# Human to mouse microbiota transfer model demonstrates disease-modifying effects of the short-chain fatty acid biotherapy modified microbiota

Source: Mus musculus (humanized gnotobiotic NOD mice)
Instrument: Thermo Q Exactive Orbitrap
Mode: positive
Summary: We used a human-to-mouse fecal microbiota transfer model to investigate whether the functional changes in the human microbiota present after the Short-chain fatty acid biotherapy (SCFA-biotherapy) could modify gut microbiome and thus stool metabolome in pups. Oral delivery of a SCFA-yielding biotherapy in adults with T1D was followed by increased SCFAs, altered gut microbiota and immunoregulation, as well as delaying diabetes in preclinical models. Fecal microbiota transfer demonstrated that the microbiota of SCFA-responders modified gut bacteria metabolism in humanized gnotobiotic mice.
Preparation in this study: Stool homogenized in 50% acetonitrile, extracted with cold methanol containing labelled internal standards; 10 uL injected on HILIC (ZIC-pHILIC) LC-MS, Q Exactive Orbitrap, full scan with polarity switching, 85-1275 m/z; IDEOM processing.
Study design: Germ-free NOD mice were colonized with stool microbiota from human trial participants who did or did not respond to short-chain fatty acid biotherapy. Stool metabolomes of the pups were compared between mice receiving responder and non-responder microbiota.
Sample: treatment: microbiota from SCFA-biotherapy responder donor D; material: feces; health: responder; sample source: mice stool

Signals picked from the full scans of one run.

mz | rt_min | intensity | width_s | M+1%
311.1035 | 8.39 | 3.8e6 | 14 | 28
374.2293 | 8.39 | 3.4e6 | 20 | -
313.1531 | 8.39 | 2.5e6 | 14 | -
472.3247 | 8.39 | 1.3e6 | 25 | -
228.0871 | 8.41 | 4.5e6 | 18 | -
226.0825 | 8.41 | 3.9e6 | 26 | -
219.0872 | 8.41 | 1.7e6 | 16 | -
598.1778 | 8.42 | 2.0e6 | 22 | -
433.1347 | 8.42 | 1.1e6 | 19 | -
254.1143 | 8.42 | 1.1e6 | 27 | -
395.1955 | 8.44 | 1.2e6 | 33 | -
271.1774 | 8.44 | 1.0e6 | 22 | -
178.1069 | 8.45 | 2.4e6 | 22 | -
345.1458 | 8.45 | 2.0e6 | 32 | -
169.0613 | 8.45 | 1.9e6 | 12 | -
276.1343 | 8.45 | 1.8e6 | 17 | -
373.2334 | 8.45 | 1.4e6 | 35 | -
317.1142 | 8.45 | 1.1e6 | 32 | -
286.3111 | 8.45 | 1.0e6 | 58 | -
210.0768 | 8.47 | 1.8e6 | 37 | -
152.0347 | 8.47 | 1.7e6 | 12 | -
463.1245 | 8.47 | 1.6e6 | 23 | -
319.1502 | 8.47 | 9.7e5 | 25 | -
356.1947 | 8.50 | 2.4e6 | 24 | -
284.1482 | 8.50 | 2.0e6 | 61 | -
339.1646 | 8.50 | 1.3e6 | 33 | -
342.1716 | 8.51 | 1.9e6 | 25 | -
243.0870 | 8.53 | 4.4e6 | 21 | -
184.0975 | 8.53 | 2.3e6 | 15 | -
304.0975 | 8.53 | 1.5e6 | 23 | -
242.1503 | 8.53 | 1.4e6 | 25 | -
348.1960 | 8.53 | 1.1e6 | 36 | -
331.1499 | 8.53 | 9.7e5 | 34 | -
265.1200 | 8.54 | 2.2e6 | 56 | -
152.0710 | 8.54 | 1.6e6 | 18 | -
256.0843 | 8.56 | 3.4e6 | 19 | -
401.2877 | 8.56 | 3.3e6 | 40 | -
238.0829 | 8.56 | 1.3e6 | 17 | -
377.2404 | 8.56 | 1.2e6 | 36 | -
565.1669 | 8.56 | 1.0e6 | 17 | -
250.1189 | 8.57 | 3.5e6 | 19 | -
238.0715 | 8.57 | 3.4e6 | 16 | -
162.0766 | 8.57 | 2.6e6 | 27 | -
222.0880 | 8.59 | 2.1e6 | 18 | -
283.0877 | 8.59 | 1.9e6 | 16 | 28
319.1294 | 8.62 | 4.5e6 | 29 | -
211.1064 | 8.62 | 2.9e6 | 52 | -
118.0864 | 8.62 | 2.0e6 | 48 | -
750.8830 | 8.62 | 1.8e6 | 28 | 70
441.1866 | 8.62 | 1.3e6 | 44 | -
286.1057 | 8.62 | 1.2e6 | 21 | -
231.1063 | 8.62 | 1.1e6 | 21 | -
373.1741 | 8.63 | 1.7e6 | 30 | -
305.1248 | 8.63 | 1.5e6 | 27 | -
262.1181 | 8.63 | 1.1e6 | 23 | -
248.1137 | 8.65 | 4.2e6 | 40 | -
347.1933 | 8.65 | 4.2e6 | 70 | -
256.1183 | 8.65 | 3.9e6 | 39 | -
324.1568 | 8.65 | 3.2e6 | 85 | -
245.0596 | 8.65 | 3.0e6 | 16 | -
264.1341 | 8.65 | 3.0e6 | 21 | -
341.1708 | 8.65 | 1.2e6 | 36 | -
284.1621 | 8.65 | 1.2e6 | 24 | -
289.1188 | 8.65 | 1.1e6 | 15 | -
187.1448 | 8.65 | 1.1e6 | 52 | -
397.2193 | 8.65 | 1.1e6 | 60 | -
176.0382 | 8.65 | 1.0e6 | 36 | -
501.2609 | 8.66 | 2.3e6 | 24 | -
417.2716 | 8.66 | 1.0e6 | 54 | -
170.0927 | 8.68 | 2.1e6 | 17 | -
220.0826 | 8.68 | 1.9e6 | 13 | -
184.0610 | 8.68 | 1.7e6 | 20 | -
88.0217 | 8.68 | 1.1e6 | 15 | -
352.1615 | 8.68 | 1.1e6 | 28 | -
988.4858 | 8.68 | 9.8e5 | 20 | -
207.0800 | 8.69 | 1.5e6 | 21 | -
751.3855 | 8.69 | 1.5e6 | 30 | -
353.1711 | 8.69 | 1.5e6 | 20 | -
474.2568 | 8.69 | 1.2e6 | 57 | -
310.1408 | 8.69 | 1.2e6 | 32 | -
135.0307 | 8.69 | 1.1e6 | 16 | -
500.9259 | 8.71 | 2.7e6 | 28 | -
270.0968 | 8.71 | 2.6e6 | 41 | -
164.0922 | 8.71 | 2.6e6 | 14 | -
214.1193 | 8.71 | 2.5e6 | 25 | -
103.0504 | 8.71 | 1.6e6 | 13 | -
98.0602 | 8.71 | 1.4e6 | 16 | -
197.1291 | 8.71 | 1.3e6 | 13 | -
197.0652 | 8.72 | 3.7e6 | 11 | -
136.0618 | 8.72 | 2.1e6 | 16 | -
173.0927 | 8.72 | 1.6e6 | 30 | -
346.1767 | 8.72 | 1.5e6 | 22 | -
289.0927 | 8.72 | 1.4e6 | 17 | -
158.0927 | 8.72 | 1.3e6 | 16 | -
136.0231 | 8.72 | 1.3e6 | 16 | -
501.5942 | 8.72 | 1.1e6 | 27 | -
251.1396 | 8.72 | 9.6e5 | 21 | -
188.0382 | 8.74 | 1.5e6 | 16 | -
287.1185 | 8.74 | 1.4e6 | 29 | -
115.0504 | 8.74 | 1.2e6 | 11 | -
357.1656 | 8.74 | 1.1e6 | 14 | -
399.1897 | 8.74 | 1.0e6 | 21 | -
308.1212 | 8.75 | 1.7e6 | 15 | -
987.4840 | 8.75 | 1.1e6 | 31 | 101
167.0568 | 8.75 | 1.0e6 | 16 | -
202.1081 | 8.77 | 3.6e6 | 73 | -
324.1297 | 8.77 | 3.4e6 | 23 | -
448.2187 | 8.77 | 3.0e6 | 15 | 24
327.1710 | 8.77 | 1.4e6 | 14 | -
532.2530 | 8.77 | 1.1e6 | 27 | -
329.1469 | 8.77 | 9.7e5 | 12 | -
300.1059 | 8.79 | 1.9e6 | 17 | -
447.2461 | 8.79 | 1.1e6 | 28 | -
278.1234 | 8.80 | 2.0e6 | 25 | -
400.1841 | 8.80 | 1.1e6 | 26 | -
225.1240 | 8.82 | 4.5e6 | 17 | -
381.1845 | 8.82 | 1.1e6 | 27 | -
216.0695 | 8.83 | 1.4e6 | 15 | -
205.0825 | 8.83 | 1.3e6 | 22 | -
239.1141 | 8.83 | 1.1e6 | 30 | -
301.1397 | 8.83 | 1.1e6 | 49 | -
128.0709 | 8.86 | 4.9e6 | 52 | -
126.0552 | 8.86 | 4.9e6 | 60 | -
229.0987 | 8.86 | 3.3e6 | 16 | -
236.0923 | 8.86 | 2.3e6 | 29 | -
387.1879 | 8.86 | 1.7e6 | 22 | -
204.0444 | 8.86 | 1.3e6 | 14 | -
225.0874 | 8.86 | 1.2e6 | 37 | -
369.1695 | 8.86 | 1.0e6 | 9 | -
859.1937 | 8.88 | 2.4e6 | 17 | -
244.0988 | 8.88 | 1.7e6 | 14 | -
407.2669 | 8.88 | 1.5e6 | 14 | -
210.0978 | 8.88 | 1.4e6 | 11 | -
343.1489 | 8.88 | 1.3e6 | 16 | -
304.1383 | 8.88 | 1.3e6 | 18 | -
374.2043 | 8.89 | 3.7e6 | 19 | -
204.0873 | 8.89 | 2.7e6 | 16 | -
148.0608 | 8.89 | 2.1e6 | 20 | -
309.1448 | 8.91 | 1.4e6 | 53 | -
283.0801 | 8.91 | 1.2e6 | 21 | -
314.1591 | 8.91 | 1.0e6 | 13 | -
167.0457 | 8.92 | 2.3e6 | 18 | -
276.1199 | 8.92 | 1.9e6 | 47 | -
328.1389 | 8.92 | 1.3e6 | 38 | -
298.1396 | 8.92 | 1.1e6 | 33 | -
227.1396 | 8.94 | 1.9e6 | 19 | -
238.0939 | 8.94 | 1.6e6 | 16 | -
860.1962 | 8.94 | 1.1e6 | 16 | -
273.0975 | 8.95 | 3.4e6 | 24 | -
256.1298 | 8.95 | 3.0e6 | 83 | -
185.0927 | 8.95 | 2.7e6 | 21 | -
176.1287 | 8.95 | 2.5e6 | 29 | -
208.0975 | 8.95 | 1.3e6 | 26 | -
400.1547 | 8.95 | 1.2e6 | 13 | -
255.0865 | 8.95 | 1.0e6 | 21 | -
292.1913 | 8.97 | 1.5e6 | 19 | -
407.1921 | 8.97 | 1.2e6 | 30 | -
196.0975 | 8.98 | 4.1e6 | 30 | -
300.1210 | 8.98 | 1.9e6 | 19 | -
313.0899 | 8.98 | 1.4e6 | 19 | -
341.1467 | 8.98 | 1.3e6 | 20 | -
595.8094 | 8.98 | 9.9e5 | 20 | -
231.1139 | 9.01 | 2.0e6 | 22 | -
255.0980 | 9.01 | 1.6e6 | 16 | -
260.0924 | 9.01 | 1.5e6 | 16 | -
316.1388 | 9.01 | 1.1e6 | 78 | -
178.0539 | 9.03 | 1.5e6 | 25 | -
132.0659 | 9.03 | 1.4e6 | 27 | -
167.0933 | 9.04 | 1.0e6 | 15 | -
99.0555 | 9.06 | 2.3e6 | 13 | -
381.1794 | 9.06 | 1.5e6 | 12 | -
281.1254 | 9.06 | 1.3e6 | 16 | -
378.1696 | 9.06 | 1.2e6 | 60 | -
384.1769 | 9.07 | 2.4e6 | 27 | -
351.1765 | 9.07 | 1.1e6 | 25 | -
277.1189 | 9.07 | 9.9e5 | 16 | -
234.1342 | 9.09 | 3.7e6 | 39 | -
211.0718 | 9.09 | 3.0e6 | 14 | -
196.0104 | 9.09 | 1.8e6 | 64 | -
315.6864 | 9.09 | 1.2e6 | 21 | -
210.0880 | 9.11 | 5.0e6 | 16 | -
308.1974 | 9.11 | 4.3e6 | 25 | -
117.0549 | 9.11 | 3.7e6 | 32 | -
126.0664 | 9.11 | 2.8e6 | 17 | -
246.0873 | 9.11 | 2.5e6 | 17 | -
326.1835 | 9.11 | 2.1e6 | 18 | -
268.1179 | 9.11 | 1.7e6 | 42 | -
240.1345 | 9.11 | 1.6e6 | 16 | -
263.1242 | 9.12 | 2.7e6 | 49 | -
306.1667 | 9.12 | 2.0e6 | 44 | -
216.1236 | 9.12 | 2.0e6 | 50 | -
265.1023 | 9.12 | 1.7e6 | 19 | -
143.1182 | 9.12 | 1.7e6 | 27 | -
357.1821 | 9.12 | 1.2e6 | 17 | -
407.2145 | 9.12 | 9.7e5 | 36 | -
278.1169 | 9.14 | 4.4e6 | 37 | -
181.1058 | 9.14 | 3.3e6 | 15 | -
332.1610 | 9.14 | 2.7e6 | 16 | -
354.2019 | 9.14 | 2.2e6 | 21 | -
662.3356 | 9.14 | 1.2e6 | 19 | -
391.2381 | 9.15 | 2.1e6 | 19 | -
159.0769 | 9.15 | 1.9e6 | 17 | -
285.1077 | 9.15 | 1.0e6 | 30 | -
245.1132 | 9.17 | 1.8e6 | 27 | -
367.1626 | 9.17 | 1.4e6 | 27 | -
605.2682 | 9.17 | 1.4e6 | 17 | -
286.6692 | 9.17 | 1.1e6 | 24 | -
284.1121 | 9.17 | 9.8e5 | 18 | -
349.1610 | 9.18 | 3.4e6 | 38 | -
296.1616 | 9.18 | 2.4e6 | 20 | -
208.0835 | 9.18 | 1.1e6 | 37 | -
164.0922 | 9.20 | 4.8e6 | 22 | -
226.1290 | 9.20 | 3.9e6 | 25 | -
250.1292 | 9.20 | 3.9e6 | 20 | -
201.0877 | 9.20 | 2.0e6 | 58 | -
132.1022 | 9.20 | 1.8e6 | 25 | -
189.0876 | 9.21 | 2.7e6 | 32 | -
835.8915 | 9.21 | 2.4e6 | 5 | -
293.1862 | 9.21 | 1.7e6 | 17 | -
236.0783 | 9.23 | 2.3e6 | 16 | -
146.0603 | 9.23 | 1.6e6 | 14 | -
364.1518 | 9.23 | 1.2e6 | 16 | -
369.1401 | 9.23 | 1.1e6 | 58 | -
336.1921 | 9.23 | 1.1e6 | 23 | -
150.1128 | 9.24 | 3.0e6 | 17 | -
99.0442 | 9.24 | 2.7e6 | 16 | -
216.0696 | 9.24 | 2.1e6 | 16 | -
388.2588 | 9.24 | 1.9e6 | 35 | 29
417.2362 | 9.24 | 1.3e6 | 28 | -
254.1390 | 9.26 | 3.5e6 | 16 | -
338.1714 | 9.26 | 3.2e6 | 16 | -
346.1974 | 9.26 | 2.5e6 | 16 | -
308.1358 | 9.26 | 2.3e6 | 26 | -
303.1690 | 9.26 | 2.0e6 | 40 | -
433.1121 | 9.26 | 1.8e6 | 16 | -
556.1663 | 9.26 | 1.7e6 | 16 | -
214.1081 | 9.27 | 5.0e6 | 29 | -
284.1247 | 9.27 | 4.5e6 | 47 | -
276.1568 | 9.27 | 3.3e6 | 56 | -
257.1501 | 9.27 | 2.1e6 | 14 | -
173.0813 | 9.27 | 1.7e6 | 17 | -
208.1184 | 9.29 | 3.5e6 | 17 | -
197.0927 | 9.29 | 3.4e6 | 29 | -
617.1907 | 9.29 | 2.7e6 | 46 | 24
326.1230 | 9.29 | 2.2e6 | 32 | -
214.0643 | 9.29 | 1.8e6 | 13 | -
154.0867 | 9.29 | 1.5e6 | 16 | -
176.0711 | 9.29 | 1.2e6 | 12 | -
293.1121 | 9.29 | 1.1e6 | 16 | -
505.1799 | 9.29 | 9.9e5 | 11 | -
156.0659 | 9.30 | 4.2e6 | 46 | -
184.0609 | 9.30 | 2.5e6 | 20 | -
138.0432 | 9.30 | 1.8e6 | 14 | -
269.1500 | 9.30 | 1.3e6 | 36 | -
137.0578 | 9.30 | 1.2e6 | 13 | -
172.1086 | 9.32 | 2.3e6 | 16 | -
409.1721 | 9.32 | 1.8e6 | 20 | -
341.2630 | 9.32 | 1.4e6 | 22 | -
299.1360 | 9.32 | 1.2e6 | 25 | -
621.1431 | 9.32 | 1.1e6 | 25 | -
271.1293 | 9.33 | 4.8e6 | 24 | -
188.0383 | 9.33 | 1.6e6 | 15 | -
349.1400 | 9.33 | 1.1e6 | 26 | -
489.1730 | 9.33 | 1.0e6 | 5 | -
119.0355 | 9.33 | 9.7e5 | 14 | -
241.0711 | 9.35 | 4.3e6 | 21 | 17
333.1784 | 9.35 | 3.1e6 | 51 | -
126.0222 | 9.35 | 1.8e6 | 14 | -
666.3261 | 9.35 | 1.3e6 | 26 | -
514.2632 | 9.35 | 1.2e6 | 11 | -
218.0930 | 9.35 | 1.0e6 | 24 | -
406.2087 | 9.36 | 2.3e6 | 19 | -
168.0329 | 9.36 | 2.1e6 | 16 | -
140.0709 | 9.36 | 1.0e6 | 41 | -
137.0599 | 9.36 | 9.7e5 | 9 | -
175.0833 | 9.38 | 3.0e6 | 14 | -
158.0817 | 9.39 | 4.1e6 | 48 | -
247.1157 | 9.39 | 3.4e6 | 13 | -
111.0442 | 9.39 | 1.8e6 | 21 | -
347.1580 | 9.41 | 2.8e6 | 36 | -
267.1207 | 9.41 | 2.7e6 | 11 | -
342.1551 | 9.41 | 1.7e6 | 21 | -
254.1136 | 9.41 | 1.5e6 | 15 | -
209.1179 | 9.41 | 1.5e6 | 17 | -
396.1889 | 9.41 | 1.4e6 | 17 | -
404.2152 | 9.41 | 1.3e6 | 34 | -
322.1430 | 9.41 | 1.3e6 | 19 | -
334.0924 | 9.41 | 1.2e6 | 11 | -
269.0974 | 9.42 | 3.8e6 | 15 | -
215.0672 | 9.42 | 3.1e6 | 16 | -
219.0979 | 9.42 | 2.2e6 | 46 | -
278.0893 | 9.42 | 2.2e6 | 16 | -
329.1829 | 9.42 | 2.2e6 | 19 | -
665.8257 | 9.42 | 2.0e6 | 22 | -
421.2560 | 9.42 | 1.2e6 | 26 | -
506.2323 | 9.42 | 1.0e6 | 9 | -
227.1282 | 9.44 | 2.0e6 | 14 | -
222.0883 | 9.44 | 1.4e6 | 19 | -
196.0834 | 9.44 | 1.3e6 | 15 | -
452.1678 | 9.44 | 1.1e6 | 16 | -
280.1403 | 9.44 | 9.8e5 | 8 | -
530.2829 | 9.44 | 9.7e5 | 13 | -
187.0718 | 9.46 | 4.3e6 | 15 | -
399.1451 | 9.46 | 3.9e6 | 15 | -
259.1126 | 9.46 | 2.5e6 | 20 | -
387.1759 | 9.46 | 2.3e6 | 40 | -
430.1945 | 9.46 | 1.4e6 | 44 | -
339.1550 | 9.46 | 1.1e6 | 18 | -
216.1347 | 9.47 | 2.2e6 | 15 | -
295.1044 | 9.47 | 1.7e6 | 12 | -
456.1202 | 9.47 | 1.3e6 | 22 | -
144.9825 | 9.47 | 1.2e6 | 118 | -
313.0896 | 9.47 | 1.1e6 | 7 | -
229.1183 | 9.49 | 3.5e6 | 14 | -
186.1129 | 9.49 | 2.0e6 | 16 | -
142.0865 | 9.49 | 1.0e6 | 25 | -
274.1490 | 9.49 | 9.9e5 | 16 | -
113.0347 | 9.49 | 9.6e5 | 12 | -
325.1518 | 9.50 | 4.9e6 | 31 | -
420.1238 | 9.50 | 3.1e6 | 13 | 21
273.0971 | 9.50 | 2.5e6 | 12 | -
468.1722 | 9.50 | 1.8e6 | 23 | -
233.0661 | 9.50 | 1.3e6 | 15 | -
313.1529 | 9.50 | 1.2e6 | 15 | -
178.1080 | 9.50 | 1.1e6 | 38 | -
155.0932 | 9.50 | 1.1e6 | 15 | -
457.3037 | 9.50 | 1.1e6 | 11 | -
356.1921 | 9.50 | 1.1e6 | 22 | -
146.1180 | 9.50 | 1.0e6 | 12 | -
237.0485 | 9.50 | 9.8e5 | 9 | -
225.1237 | 9.52 | 3.5e6 | 15 | -
400.1377 | 9.52 | 2.5e6 | 14 | -
152.0711 | 9.52 | 2.2e6 | 14 | -
394.1619 | 9.52 | 1.6e6 | 15 | -
268.0801 | 9.52 | 1.3e6 | 18 | -
324.1445 | 9.52 | 1.1e6 | 15 | -
162.0765 | 9.53 | 4.6e6 | 39 | -
112.0395 | 9.53 | 3.7e6 | 13 | -
388.2199 | 9.53 | 2.3e6 | 16 | -
172.0610 | 9.53 | 1.2e6 | 25 | -
359.1577 | 9.55 | 1.1e6 | 28 | -
264.1449 | 9.55 | 1.1e6 | 58 | -
355.1617 | 9.55 | 9.9e5 | 19 | -
274.1289 | 9.56 | 4.2e6 | 67 | -
224.1036 | 9.56 | 1.9e6 | 22 | -
481.3030 | 9.56 | 1.5e6 | 14 | -
458.3084 | 9.56 | 1.4e6 | 21 | -
244.0817 | 9.56 | 1.3e6 | 29 | -
408.1437 | 9.56 | 1.0e6 | 15 | -
247.0820 | 9.56 | 1.0e6 | 22 | -
188.1287 | 9.56 | 9.9e5 | 17 | -
229.1928 | 9.58 | 2.4e6 | 11 | -
308.1159 | 9.58 | 2.1e6 | 11 | -
127.0392 | 9.58 | 1.6e6 | 31 | -
376.1717 | 9.58 | 1.5e6 | 51 | -
317.1347 | 9.58 | 1.2e6 | 51 | -
320.1975 | 9.58 | 1.1e6 | 20 | -
286.0925 | 9.58 | 9.7e5 | 26 | -
390.1871 | 9.59 | 3.3e6 | 17 | -
213.1238 | 9.59 | 3.2e6 | 16 | -
333.1161 | 9.59 | 3.2e6 | 18 | -
829.1831 | 9.59 | 2.5e6 | 15 | 37
268.1275 | 9.59 | 2.5e6 | 24 | -
355.1863 | 9.59 | 1.7e6 | 15 | -
299.1608 | 9.59 | 1.7e6 | 25 | -
309.1447 | 9.59 | 1.4e6 | 17 | -
249.0862 | 9.59 | 1.4e6 | 28 | -
401.2032 | 9.59 | 1.2e6 | 6 | -
141.1138 | 9.59 | 1.1e6 | 61 | -
221.1027 | 9.59 | 1.1e6 | 29 | -
473.1278 | 9.59 | 9.9e5 | 24 | -
454.2375 | 9.59 | 9.7e5 | 8 | -
229.1789 | 9.61 | 4.2e6 | 16 | -
379.1713 | 9.61 | 2.5e6 | 31 | -
240.1236 | 9.61 | 2.3e6 | 29 | -
229.1743 | 9.61 | 2.2e6 | 4 | -
164.0381 | 9.61 | 1.6e6 | 23 | -
227.0495 | 9.61 | 1.2e6 | 7 | -
166.0505 | 9.61 | 1.1e6 | 26 | -
339.1540 | 9.61 | 1.0e6 | 6 | -
303.1539 | 9.62 | 2.7e6 | 17 | -
338.1467 | 9.62 | 1.9e6 | 25 | -
250.0938 | 9.62 | 1.2e6 | 22 | -
159.1213 | 9.62 | 1.0e6 | 15 | -
280.1407 | 9.62 | 9.6e5 | 18 | -
310.1506 | 9.64 | 1.4e6 | 18 | -
393.2505 | 9.64 | 1.3e6 | 25 | -
621.1429 | 9.64 | 1.1e6 | 12 | -
391.1881 | 9.64 | 1.1e6 | 11 | -
228.1237 | 9.64 | 1.0e6 | 32 | -
444.3187 | 9.64 | 9.8e5 | 21 | -
294.1811 | 9.65 | 3.9e6 | 17 | 17
207.1063 | 9.65 | 3.3e6 | 13 | -
327.1541 | 9.65 | 2.4e6 | 15 | -
258.0966 | 9.65 | 2.3e6 | 23 | -
330.2141 | 9.65 | 1.7e6 | 19 | -
241.0818 | 9.65 | 1.4e6 | 22 | -
236.1136 | 9.65 | 1.2e6 | 44 | -
385.1722 | 9.65 | 1.1e6 | 24 | -
614.3890 | 9.65 | 1.0e6 | 11 | -
